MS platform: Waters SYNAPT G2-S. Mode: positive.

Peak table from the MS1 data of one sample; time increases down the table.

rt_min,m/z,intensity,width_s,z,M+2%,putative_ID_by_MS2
13.81,642.524,1.5e3,53,-,-,
13.81,733.542,1.3e3,12,-,-,
13.81,995.651,1.2e3,60,-,-,
13.81,959.662,1.2e3,39,-,-,
13.81,868.592,1.0e3,31,-,-,
13.81,601.533,9.8e2,25,-,-,
13.81,790.573,9.6e2,20,-,-,
13.81,815.602,9.5e2,43,-,-,
13.81,766.612,8.2e2,25,-,-,
13.81,620.523,7.8e2,20,-,-,
13.81,855.624,7.5e2,43,-,-,
13.81,980.667,6.5e2,53,-,-,
13.81,874.677,6.5e2,41,-,-,
13.84,577.516,4.7e4,103,1,-,C37H69O4+
13.84,603.532,2.2e4,82,1,14,
13.84,369.350,1.1e4,99,1,-,
13.84,618.615,1.0e4,99,1,-,
13.84,339.288,1.0e4,89,1,-,
13.84,313.272,7.7e3,96,1,-,
13.84,573.485,4.5e3,59,1,-,
13.84,575.500,4.0e3,89,1,-,
13.84,551.500,3.6e3,118,1,-,
13.84,589.479,2.7e3,56,-,-,
13.84,773.585,2.5e3,78,1,-,
13.84,667.526,2.4e3,45,1,-,
13.84,547.469,2.4e3,103,1,-,
13.84,752.586,2.3e3,23,1,-,
13.84,467.370,2.3e3,83,1,-,
13.84,937.663,2.1e3,105,1,-,
13.84,337.272,2.0e3,70,-,-,
13.84,641.510,1.8e3,85,-,-,
13.84,981.689,1.7e3,41,1,-,
13.84,615.493,1.7e3,66,1,-,
13.84,163.097,1.5e3,74,-,-,
13.84,801.621,1.3e3,57,1,-,
13.84,867.570,1.2e3,27,-,-,
13.84,521.453,1.2e3,85,-,-,
13.84,925.701,1.1e3,18,-,-,
13.84,747.569,1.1e3,57,-,-,
13.84,855.574,1.1e3,62,-,-,
13.84,778.612,9.8e2,78,-,-,
13.84,802.558,9.8e2,18,-,-,
13.84,631.562,9.6e2,37,-,-,
13.84,605.603,9.5e2,82,-,-,
13.84,671.557,9.1e2,33,-,-,
13.84,845.643,8.8e2,18,-,-,
13.84,720.559,8.7e2,35,-,-,
13.84,749.583,8.6e2,49,-,-,
13.84,893.640,8.6e2,14,-,-,
13.84,493.350,8.2e2,53,-,-,
13.84,949.712,8.2e2,41,-,-,
13.84,621.540,8.1e2,37,-,-,
13.84,845.586,8.0e2,50,-,-,
13.84,728.589,8.0e2,49,-,-,
13.84,479.333,7.3e2,49,-,-,
13.84,505.386,7.2e2,82,-,-,
13.84,867.633,7.1e2,16,-,-,
13.84,277.215,6.6e2,18,-,-,
13.84,148.086,6.6e2,31,-,-,
13.84,871.661,6.6e2,12,-,-,
13.88,785.582,2.2e3,96,-,-,
13.88,367.334,2.0e3,89,1,-,
13.88,689.508,1.7e3,70,1,-,
13.88,771.569,1.5e3,103,-,-,
13.88,632.630,1.5e3,31,-,-,
13.88,843.621,1.2e3,68,-,-,
13.88,803.558,1.0e3,18,-,-,
13.88,760.574,1.0e3,47,-,-,
13.88,264.267,1.0e3,78,-,-,
13.88,599.501,9.5e2,74,-,-,
13.88,965.686,9.4e2,10,-,-,
13.88,761.522,9.1e2,23,-,-,
13.88,966.715,7.7e2,38,-,-,
13.88,854.614,7.7e2,37,-,-,
13.88,820.628,7.5e2,35,-,-,
13.88,921.672,7.2e2,23,-,-,
13.88,439.376,7.0e2,41,-,-,
13.88,563.464,6.8e2,29,-,-,
13.88,859.581,6.6e2,31,-,-,
13.93,762.590,2.6e3,76,1,24,
13.93,883.694,1.7e3,48,-,-,
13.93,967.712,1.5e3,55,-,-,
13.93,851.613,1.4e3,18,-,-,
13.93,984.690,1.4e3,39,-,-,
13.93,945.724,1.2e3,56,-,-,
13.93,795.570,9.9e2,82,-,-,
13.93,696.571,9.8e2,35,-,-,
13.93,165.113,9.7e2,83,-,-,
13.93,523.469,9.4e2,57,-,-,
13.93,736.522,8.9e2,23,-,-,
13.93,776.602,7.9e2,23,-,-,
13.93,649.443,7.1e2,33,-,-,
13.93,194.139,6.9e2,41,-,-,
13.97,784.574,2.2e3,80,-,-,
13.97,719.544,2.1e3,33,-,-,
13.97,928.690,8.9e2,25,-,-,
13.97,985.644,8.3e2,48,-,-,
13.97,606.547,7.0e2,31,-,-,
14.00,579.525,4.7e3,103,1,-,
14.00,591.494,3.5e3,96,-,-,
14.00,663.450,2.4e3,48,-,-,
14.00,911.649,1.9e3,53,1,66,
14.00,761.533,1.8e3,39,-,-,
14.00,743.539,1.2e3,41,-,-,
14.00,647.441,1.2e3,91,-,-,
14.00,813.581,1.2e3,66,-,-,
14.00,760.563,1.1e3,29,-,-,
14.00,727.583,1.0e3,87,-,-,
14.00,631.618,1.0e3,87,-,-,
14.00,177.113,9.1e2,68,-,-,
14.00,864.685,8.9e2,57,-,-,
14.00,550.488,8.7e2,45,-,-,
14.00,810.599,8.3e2,62,-,-,
14.00,838.681,7.7e2,16,-,-,
14.00,855.663,7.5e2,39,-,-,
14.00,293.209,7.4e2,29,-,-,
14.00,846.645,7.3e2,20,-,-,
14.04,841.610,2.5e3,37,-,-,
14.04,787.603,1.6e3,64,-,-,
14.04,799.601,1.3e3,47,-,-,
14.04,985.716,9.6e2,46,-,-,
14.04,791.543,9.5e2,20,-,-,
14.04,636.486,8.5e2,45,-,-,
14.04,972.669,7.6e2,12,-,-,
14.04,984.718,7.5e2,23,-,-,
14.07,661.511,2.0e3,16,-,-,
14.07,645.534,1.8e3,78,-,-,
14.07,314.277,1.3e3,18,-,-,
14.07,649.475,1.2e3,66,-,-,
14.07,720.539,1.1e3,12,-,-,
14.07,961.701,1.1e3,39,-,-,
14.07,639.491,9.5e2,74,-,-,
14.07,797.527,8.1e2,25,-,-,
14.07,926.709,7.9e2,16,-,-,
14.07,901.619,7.6e2,29,-,-,
14.07,465.354,7.4e2,25,-,-,
14.07,731.577,7.3e2,84,-,-,
14.07,703.472,7.2e2,27,-,-,
14.07,789.529,7.1e2,16,-,-,
14.11,801.557,3.9e3,32,-,-,
14.11,800.548,3.3e3,43,-,-,
14.11,619.520,2.5e3,89,-,-,
14.11,735.524,2.1e3,25,-,-,
14.11,505.350,1.7e3,60,-,-,
14.11,813.556,1.5e3,39,-,-,
14.11,802.574,1.2e3,35,-,-,
14.11,493.386,1.2e3,78,-,-,
14.11,620.621,1.1e3,88,-,-,
14.11,942.671,9.5e2,23,-,-,
14.11,722.586,7.5e2,21,-,-,
14.11,996.662,7.3e2,20,-,-,
14.11,934.723,6.9e2,23,-,-,
14.11,786.602,6.8e2,25,-,-,
14.11,884.699,6.7e2,74,-,-,
14.11,771.609,6.6e2,14,-,-,
14.11,943.639,6.5e2,23,-,-,
14.16,733.509,4.3e3,25,-,-,
14.16,817.554,1.9e3,87,1,-,
14.16,806.645,1.8e3,68,1,-,
14.16,979.663,1.7e3,16,-,-,
14.16,859.596,1.5e3,18,-,-,
14.16,827.581,1.5e3,31,-,-,
14.16,771.514,1.4e3,47,-,-,
14.16,881.678,1.2e3,51,-,-,
14.16,925.613,1.0e3,66,-,-,
14.16,590.482,9.6e2,74,-,-,
14.16,607.467,8.9e2,48,-,-,
14.16,816.594,8.6e2,14,-,-,
14.16,865.689,7.6e2,14,-,-,
14.16,545.381,7.6e2,46,-,-,
14.16,653.451,7.2e2,16,-,-,
14.16,833.549,6.6e2,27,-,-,
14.20,617.508,1.9e4,100,-,-,
14.20,633.483,1.4e4,57,1,16,
14.20,857.585,4.5e3,39,1,-,
14.20,660.501,3.3e3,41,-,-,
14.20,789.561,3.1e3,23,1,-,
14.20,971.652,2.8e3,46,-,-,
14.20,674.581,2.6e3,33,-,-,
14.20,969.637,2.4e3,39,-,-,
14.20,761.525,2.0e3,17,-,-,
14.20,675.505,1.9e3,44,1,-,
14.20,944.696,1.8e3,18,-,-,
14.20,749.509,1.7e3,62,-,-,
14.20,338.340,1.6e3,21,-,-,
14.20,815.539,1.5e3,44,-,-,
14.20,757.544,1.4e3,25,-,-,
14.20,917.685,1.3e3,53,-,-,
14.20,812.617,1.3e3,27,-,-,
14.20,708.558,1.2e3,12,-,-,
14.20,740.602,1.2e3,29,-,-,
14.20,927.612,1.1e3,18,-,-,
14.20,664.455,1.1e3,49,-,-,
14.20,830.555,1.0e3,14,-,-,
14.20,707.484,9.7e2,70,-,-,
14.20,797.545,9.6e2,16,-,-,
14.20,738.550,9.2e2,33,-,-,
14.20,752.601,9.0e2,21,-,-,
14.20,685.500,9.0e2,22,-,-,
14.20,801.522,8.7e2,44,-,-,
